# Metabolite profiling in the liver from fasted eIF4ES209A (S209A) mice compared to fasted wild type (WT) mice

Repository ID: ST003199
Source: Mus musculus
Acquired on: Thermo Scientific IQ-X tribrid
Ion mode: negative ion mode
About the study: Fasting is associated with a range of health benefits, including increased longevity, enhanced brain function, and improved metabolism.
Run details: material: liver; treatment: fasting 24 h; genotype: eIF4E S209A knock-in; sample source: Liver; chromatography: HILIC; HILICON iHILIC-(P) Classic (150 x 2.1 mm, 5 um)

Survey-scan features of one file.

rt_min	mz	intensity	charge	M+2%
7.53	308.042	5.0e4	-	-
7.53	295.060	2.9e4	-	-
7.53	411.075	2.5e4	-	-
7.53	73.791	2.3e4	-	-
7.53	151.018	2.1e4	-	-
7.53	266.089	2.0e4	-	-
7.53	497.148	1.7e4	-	-
7.53	85.004	1.7e4	-	-
7.53	90.010	1.7e4	-	-
7.53	595.109	1.6e4	-	-
7.53	73.792	1.4e4	-	-
7.53	94.030	1.3e4	-	-
7.53	253.050	1.2e4	-	-
7.53	227.992	1.2e4	-	-
7.53	271.057	1.2e4	-	-
7.53	111.000	1.1e4	-	-
7.53	253.086	1.0e4	-	-
7.53	135.971	9.6e3	-	-
7.53	367.048	8.3e3	-	-
7.53	158.082	8.1e3	-	-
7.53	127.040	7.8e3	-	-
7.56	920.190	1.2e5	-	-
7.56	80.965	1.0e5	-	-
7.56	244.083	8.5e4	-	-
7.56	951.184	7.0e4	1	-
7.56	71.515	6.5e4	-	-
7.56	71.516	5.4e4	-	-
7.56	209.030	5.0e4	-	-
7.56	376.102	3.4e4	-	-
7.56	308.031	2.8e4	-	-
7.56	93.035	2.3e4	-	-
7.56	130.931	2.1e4	-	-
7.56	231.087	1.6e4	-	-
7.56	284.787	1.4e4	-	-
7.56	123.045	1.3e4	-	-
7.56	287.341	1.2e4	-	-
7.56	167.017	1.2e4	-	-
7.56	119.976	1.2e4	-	-
7.56	603.158	1.1e4	-	-
7.56	123.056	1.0e4	-	-
